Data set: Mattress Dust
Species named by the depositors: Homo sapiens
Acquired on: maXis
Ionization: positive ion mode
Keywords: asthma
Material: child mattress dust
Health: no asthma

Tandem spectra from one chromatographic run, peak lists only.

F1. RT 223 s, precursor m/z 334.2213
125.092: 14
199.133: 9
215.127: 100
216.129: 14

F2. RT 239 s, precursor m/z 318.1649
145.020: 82
251.086: 80
259.155: 100

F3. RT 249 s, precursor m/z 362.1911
133.085: 12
207.059: 15
227.056: 13
233.072: 13
245.077: 17
303.176: 18
337.658: 14
359.683: 26
362.187: 100

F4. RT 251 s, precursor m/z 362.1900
361.214: 45
362.186: 100

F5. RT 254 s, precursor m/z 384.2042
207.053: 5
287.155: 7
381.700: 8
384.204: 100

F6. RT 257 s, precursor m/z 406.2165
133.083: 4
177.115: 6
189.044: 4
233.067: 5
245.068: 3
403.209: 5
403.713: 4
404.212: 4
406.216: 100

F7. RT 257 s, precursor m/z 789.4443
789.444: 100

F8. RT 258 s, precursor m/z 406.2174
133.087: 6
177.113: 5
347.206: 6
403.710: 7
404.709: 7
406.216: 100

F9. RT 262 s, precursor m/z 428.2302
133.085: 7
189.040: 5
425.714: 8
426.234: 5
428.228: 100

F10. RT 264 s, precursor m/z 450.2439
133.086: 8
144.078: 6
233.070: 5
277.092: 3
391.232: 6
447.228: 8
447.736: 6
448.235: 3
450.243: 100

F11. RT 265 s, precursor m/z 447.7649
133.085: 86
144.077: 40
166.090: 39
177.113: 100
196.085: 28
199.090: 25
218.104: 40
233.069: 26
240.111: 37
262.127: 30
265.164: 27
277.096: 38
321.126: 28
425.727: 36

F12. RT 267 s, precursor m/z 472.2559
133.086: 8
144.077: 4
177.113: 5
221.142: 3
233.072: 4
277.102: 4
287.145: 3
375.197: 4
469.251: 9
469.753: 3
472.255: 100

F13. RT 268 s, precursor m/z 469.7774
133.086: 100
144.077: 55
166.090: 49
177.114: 52
189.041: 47
196.088: 45
447.235: 44
447.732: 51

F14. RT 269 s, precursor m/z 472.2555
133.084: 12
144.074: 6
177.112: 6
469.249: 6
469.750: 6
472.255: 100

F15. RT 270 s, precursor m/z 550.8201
133.086: 100
189.045: 47
305.151: 41
349.187: 98
393.208: 41
405.213: 37
437.235: 53
438.236: 39
481.259: 71
493.251: 39
507.271: 35
525.283: 38
537.285: 40

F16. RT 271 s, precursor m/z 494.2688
133.087: 2
166.088: 5
177.112: 5
221.138: 2
287.143: 3
491.264: 5
491.759: 3
492.265: 4
492.757: 3
494.269: 100

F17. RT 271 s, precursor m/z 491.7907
133.086: 93
144.078: 100
166.087: 56
177.112: 57
188.101: 37
218.098: 31
233.068: 41
435.251: 44

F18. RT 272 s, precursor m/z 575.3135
144.073: 2
349.182: 5
393.211: 4
437.234: 7
481.261: 4
493.260: 3
525.283: 3
537.284: 5
538.293: 2
569.319: 2
570.313: 3
572.304: 6
572.805: 7
573.305: 7
575.313: 100

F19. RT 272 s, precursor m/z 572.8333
133.085: 92
177.114: 100
251.070: 40
261.129: 78
262.136: 49
349.180: 41
361.174: 63
393.215: 69
437.230: 77
481.256: 81
525.287: 98
537.278: 54
550.302: 48
569.311: 66

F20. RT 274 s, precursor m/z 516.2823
133.085: 5
144.079: 3
166.091: 4
177.115: 7
221.140: 5
240.111: 3
277.094: 3
513.270: 6
513.774: 4
514.277: 4
516.280: 100

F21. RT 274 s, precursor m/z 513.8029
102.067: 29
133.086: 100
134.087: 28
144.076: 64
177.111: 84
188.103: 29
218.094: 28
491.266: 26

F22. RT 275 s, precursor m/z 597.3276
133.086: 3
144.078: 2
349.183: 4
437.237: 6
438.247: 2
449.228: 3
481.262: 5
482.264: 2
493.263: 2
525.286: 3
537.283: 3
569.309: 3
570.318: 2
581.322: 4
594.320: 8
594.825: 6
595.321: 5
595.827: 3
597.326: 100

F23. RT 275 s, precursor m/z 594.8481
133.085: 100
144.073: 34
349.181: 39
393.214: 32
437.231: 51
481.266: 37
493.260: 37
525.290: 43
569.319: 61
572.315: 33
581.317: 54

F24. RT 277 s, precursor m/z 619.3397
133.085: 3
166.089: 2
177.110: 3
305.161: 5
349.188: 3
393.208: 4
405.205: 3
437.236: 4
481.266: 5
493.268: 2
525.283: 3
526.279: 3
569.309: 5
581.306: 2
616.332: 9
616.834: 10
617.332: 5
619.340: 100

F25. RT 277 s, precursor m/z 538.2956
133.086: 7
144.075: 7
166.089: 3
177.112: 4
188.104: 4
479.282: 3
535.282: 4
535.789: 5
536.294: 4
538.295: 100

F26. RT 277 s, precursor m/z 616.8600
133.085: 96
144.077: 81
166.086: 25
177.110: 43
188.103: 25
233.069: 30
349.181: 45
393.207: 59
405.206: 34
437.238: 54
438.236: 26
449.232: 23
481.259: 49
482.259: 28
493.266: 30
525.290: 100
526.292: 41
537.289: 26
569.314: 64
581.306: 23
594.319: 45
613.342: 41
614.347: 32

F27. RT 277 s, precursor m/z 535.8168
133.087: 81
144.078: 100
177.112: 54
221.138: 64
479.267: 46

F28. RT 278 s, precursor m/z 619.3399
133.084: 6
166.089: 4
177.112: 6
188.100: 3
437.232: 4
525.285: 4
616.328: 11
616.829: 8
617.339: 7
617.836: 5
619.338: 100

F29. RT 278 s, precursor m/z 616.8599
133.088: 100
177.110: 43
305.161: 40
349.184: 37
393.210: 32
437.239: 38
449.243: 43
481.260: 48
525.282: 51
581.314: 67
594.305: 34

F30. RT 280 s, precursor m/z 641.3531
133.085: 3
144.078: 3
177.112: 3
349.182: 2
393.210: 3
437.237: 2
449.230: 2
481.261: 5
525.288: 5
526.287: 2
537.294: 2
569.312: 4
581.317: 3
613.339: 2
625.338: 2
638.345: 5
638.844: 6
639.351: 4
641.353: 100

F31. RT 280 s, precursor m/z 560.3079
133.086: 5
144.077: 6
188.100: 7
560.307: 100

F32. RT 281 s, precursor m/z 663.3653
133.085: 6
144.077: 2
166.090: 2
177.111: 4
225.125: 3
349.183: 3
393.204: 3
437.233: 5
481.262: 4
482.263: 2
493.258: 2
525.283: 6
537.285: 2
569.318: 4
581.302: 2
613.339: 3
625.342: 2
660.353: 7
660.856: 7
661.357: 4
663.366: 100

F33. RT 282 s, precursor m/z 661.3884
133.085: 100
144.075: 35
166.085: 51
172.093: 34
177.112: 90
217.106: 34
221.139: 34
261.133: 42
349.181: 33
393.207: 35
405.206: 42
437.233: 74
449.228: 42
481.256: 68
482.261: 42
493.262: 37
525.286: 90
527.291: 34
537.285: 34
569.316: 93
581.313: 32
613.338: 35
625.332: 58
657.367: 35

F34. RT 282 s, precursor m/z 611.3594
611.361: 100

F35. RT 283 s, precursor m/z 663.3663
133.086: 8
177.111: 6
221.141: 5
393.204: 4
437.231: 6
481.262: 5
525.280: 7
569.315: 5
660.355: 8
660.859: 6
661.373: 6
663.366: 100

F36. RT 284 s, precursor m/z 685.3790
133.086: 4
177.110: 4
188.103: 2
349.182: 2
437.237: 5
481.262: 4
482.273: 2
525.285: 6
569.316: 3
581.312: 2
613.349: 2
614.333: 2
625.343: 2
682.380: 8
682.875: 3
683.369: 3
683.874: 3
685.382: 100

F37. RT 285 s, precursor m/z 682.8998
133.087: 100
145.085: 30
177.113: 59
349.188: 37
393.208: 48
405.205: 29
437.242: 61
481.263: 30
493.256: 48
525.286: 68
569.324: 42
570.326: 38
613.339: 52
625.330: 29
657.361: 30

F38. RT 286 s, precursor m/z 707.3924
133.084: 6
177.112: 3
481.261: 3
493.255: 3
525.287: 5
569.307: 4
570.312: 3
613.343: 6
657.366: 4
658.370: 3
704.377: 5
704.872: 7
707.392: 100

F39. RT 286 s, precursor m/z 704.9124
133.086: 100
144.077: 40
177.112: 85
189.112: 58
361.180: 36
437.240: 79
525.287: 96
569.314: 63
613.343: 88
669.366: 39

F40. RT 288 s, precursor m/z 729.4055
133.086: 5
177.112: 3
188.101: 4
349.189: 4
393.202: 6
437.231: 5
481.256: 5
525.279: 5
569.302: 4
613.337: 6
657.379: 5
713.412: 4
726.400: 5
726.893: 4
729.406: 100
